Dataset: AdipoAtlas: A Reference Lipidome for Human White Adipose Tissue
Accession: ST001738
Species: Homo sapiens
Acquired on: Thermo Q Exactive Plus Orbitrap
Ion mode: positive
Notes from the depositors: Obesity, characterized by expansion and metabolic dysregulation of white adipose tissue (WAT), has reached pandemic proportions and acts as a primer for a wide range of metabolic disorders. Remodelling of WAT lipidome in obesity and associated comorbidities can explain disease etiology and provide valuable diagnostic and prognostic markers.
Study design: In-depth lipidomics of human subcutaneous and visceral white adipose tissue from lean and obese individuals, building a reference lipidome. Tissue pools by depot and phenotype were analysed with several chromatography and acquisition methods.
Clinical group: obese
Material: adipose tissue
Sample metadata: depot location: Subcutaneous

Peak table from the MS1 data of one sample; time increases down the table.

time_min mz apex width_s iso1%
8.15 158.973 7.9e5 11 -
8.16 158.013 1.8e6 29 -
8.16 669.997 2.8e5 5 -
8.16 647.540 2.5e5 5 -
8.17 528.344 2.7e5 6 35
8.17 280.954 2.8e5 43 -
8.19 544.340 2.1e6 7 33
8.19 584.859 1.5e6 45 -
8.19 262.982 4.5e5 65 -
8.20 165.051 2.2e6 15 -
8.20 398.327 1.3e6 7 -
8.20 494.361 5.5e5 6 31
8.20 566.322 3.2e5 6 35
8.21 170.129 3.0e5 116 -
8.22 584.357 2.5e6 47 -
8.22 214.085 4.6e5 8 -
8.23 200.997 2.7e6 9 -
8.23 546.354 9.3e5 6 -
8.23 399.330 3.4e5 7 -
8.23 198.989 3.7e5 133 -
8.25 502.327 2.3e6 5 23
8.25 180.979 1.4e6 32 -
8.25 171.149 5.2e5 35 -
8.25 588.718 2.9e5 16 -
8.25 547.358 2.6e5 7 24
8.26 528.394 1.4e6 6 -
8.26 567.356 9.0e5 6 32
8.26 518.302 5.7e5 6 25
8.26 540.833 3.6e5 22 39
8.26 550.376 2.2e5 5 -
8.26 560.312 2.1e5 4 37
8.26 386.327 2.0e5 6 -
8.27 223.097 3.1e5 49 -
8.28 284.177 4.2e5 6 35
8.28 388.218 1.9e5 7 -
8.30 370.295 8.3e5 7 28
8.30 588.384 2.8e5 13 -
8.30 159.970 1.6e6 82 -
8.30 158.973 8.4e5 6 -
8.30 510.356 1.9e5 6 -
8.35 200.997 2.6e6 13 -
8.35 165.051 2.2e6 15 -
8.35 372.311 1.4e6 6 19
8.35 478.330 4.4e5 6 24
8.35 572.372 2.5e5 6 28
8.36 568.340 9.2e5 7 34
8.36 540.331 6.2e5 22 -
8.36 550.387 4.4e5 6 24
8.36 233.915 3.2e5 15 -
8.36 486.255 6.0e5 8 -
8.36 176.103 4.8e5 6 -
8.36 159.031 3.4e5 98 -
8.36 235.913 3.0e5 16 -
8.38 158.154 7.3e5 57 -
8.39 189.074 2.6e5 17 -
8.39 368.280 2.2e5 6 -
8.40 518.323 1.4e6 5 23
8.40 184.073 5.8e5 4 -
8.40 534.296 3.5e5 5 27
8.40 491.210 2.0e5 9 -
8.41 186.113 2.4e5 7 -
8.41 291.647 2.0e5 6 48
8.42 158.973 8.3e5 17 -
8.42 570.356 4.9e5 7 35
8.42 582.296 4.6e5 5 29
8.42 566.322 1.9e6 5 30
8.42 562.328 8.3e5 5 30
8.43 214.098 2.1e5 5 -
8.44 622.340 1.9e5 6 -
8.45 407.189 1.0e6 6 18
8.45 494.325 6.7e5 6 31
8.45 585.360 5.7e5 50 -
8.45 429.171 2.6e5 6 -
8.45 618.069 2.3e5 12 -
8.45 545.859 2.2e5 5 -
8.45 423.163 2.1e5 5 -
8.46 158.013 1.7e6 8 -
8.46 214.085 5.9e5 16 -
8.46 253.037 5.0e5 39 -
8.46 1074.745 4.4e5 5 -
8.46 430.265 3.9e5 6 22
8.48 184.073 6.3e5 4 -
8.48 544.851 2.6e5 5 -
8.48 617.734 2.4e5 3 -
8.49 1079.774 1.3e6 4 53
8.49 166.086 1.3e6 8 -
8.49 627.368 8.7e5 6 32
8.49 548.373 7.6e5 6 48
8.49 587.453 5.8e5 5 34
8.49 1072.730 5.3e5 4 54
8.49 482.325 5.2e5 6 37
8.49 1057.792 2.8e5 4 86
8.49 527.388 2.8e5 5 -
8.49 1075.749 2.4e5 5 53
8.49 611.390 2.4e5 6 39
8.49 815.577 2.2e5 4 87
8.49 566.350 2.0e5 7 -
8.49 284.177 7.9e5 7 35
8.49 293.182 5.9e5 6 49
8.49 560.312 4.7e5 8 37
8.49 808.484 3.5e5 6 54
8.50 550.376 9.3e5 7 -
8.50 592.471 1.9e5 7 -
8.51 569.353 2.0e5 7 -
8.52 248.043 3.9e5 38 -
8.53 510.356 1.1e6 7 24
8.53 773.458 2.2e5 7 -
8.55 255.035 2.3e5 37 -
8.55 160.023 2.3e5 33 -
8.55 344.280 5.1e5 6 -
8.56 279.647 2.9e5 6 41
8.56 468.309 2.7e5 7 30
8.56 342.264 2.1e5 7 -
8.56 603.394 1.9e5 22 -
8.57 166.086 1.6e6 6 12
8.57 280.092 1.4e6 19 9
8.57 558.296 8.1e5 5 33
8.57 259.114 4.5e5 18 -
8.57 184.073 3.4e5 8 -
8.57 1046.714 2.4e5 3 39
8.57 508.340 2.3e5 6 29
8.57 554.394 2.0e5 5 27
8.58 177.055 5.5e5 89 -
8.58 296.066 3.4e5 19 -
8.59 215.089 6.2e5 209 -
8.59 171.149 5.1e5 25 -
8.59 1013.655 2.6e5 4 51
8.60 534.296 1.9e6 6 24
8.60 276.653 3.2e5 7 -
8.61 594.308 4.0e5 7 -
8.61 603.059 2.4e5 13 -
8.62 219.171 2.9e5 7 -
8.62 267.647 2.4e5 7 -
8.63 214.084 7.0e5 12 -
8.65 165.051 2.4e6 10 -
8.65 199.039 1.1e6 45 -
8.65 516.307 6.0e5 5 26
8.66 210.059 8.7e5 46 -
8.68 166.086 1.6e6 23 -
8.68 504.306 3.0e5 5 31
8.68 482.325 2.5e6 6 25
8.68 180.979 1.3e6 29 5
8.69 158.973 7.5e5 3 -
8.70 214.085 7.7e5 9 -
8.71 562.344 7.2e5 23 24
8.73 158.013 1.8e6 81 -
8.73 282.027 3.1e5 39 -
8.73 480.345 2.9e5 7 27
8.74 562.846 3.8e5 21 -
8.74 200.997 2.4e6 16 -
8.78 599.381 1.9e5 7 59
8.80 468.309 1.2e6 6 25
8.80 432.244 2.0e5 7 -
8.81 158.973 8.2e5 19 6
8.81 154.059 1.4e6 6 5
8.81 211.013 6.8e5 2 -
8.81 170.033 5.9e5 6 -
8.81 316.249 5.9e5 6 20
8.84 510.392 9.9e5 6 25
8.86 223.097 3.0e5 50 -
8.87 607.373 5.8e5 49 9
8.87 530.281 5.6e5 12 21
8.89 508.377 2.3e6 6 29
8.92 200.997 2.4e6 5 -
8.94 451.215 4.8e5 6 19
8.94 442.353 3.3e5 6 -
8.94 474.291 2.2e5 6 23
8.95 628.383 2.3e6 48 -
8.95 617.735 2.1e5 8 77
9.00 228.069 4.9e5 194 -
9.00 504.343 3.0e5 6 -
9.01 165.051 2.1e6 4 -
9.01 629.386 6.1e5 48 -
9.03 550.352 2.0e5 27 -
9.07 310.201 1.9e5 6 19
9.08 584.859 4.5e5 24 12
9.09 718.550 1.3e6 6 38
9.09 170.027 1.9e5 71 -
9.13 180.979 1.1e6 27 -
9.14 200.997 2.5e6 13 -
9.14 165.051 2.2e6 9 -
9.14 210.059 8.8e5 6 -
9.14 584.357 7.9e5 24 27
9.14 211.013 7.2e5 25 -
9.16 288.217 6.5e5 6 18
9.19 214.085 5.9e5 12 -
9.20 158.154 6.7e5 8 -
9.21 165.051 2.4e6 7 -
9.21 171.149 5.1e5 4 -
9.23 212.074 1.6e6 99 -
9.24 628.885 1.5e6 48 -
9.24 210.059 8.4e5 17 -
9.24 301.285 5.8e5 6 -
9.25 189.074 3.7e5 164 -
9.29 158.154 6.7e5 4 -
9.32 574.307 4.8e5 12 26
9.33 200.997 2.5e6 3 -
9.33 165.051 2.0e6 2 -
9.35 572.365 2.1e5 35 -
9.38 286.201 3.8e5 7 18
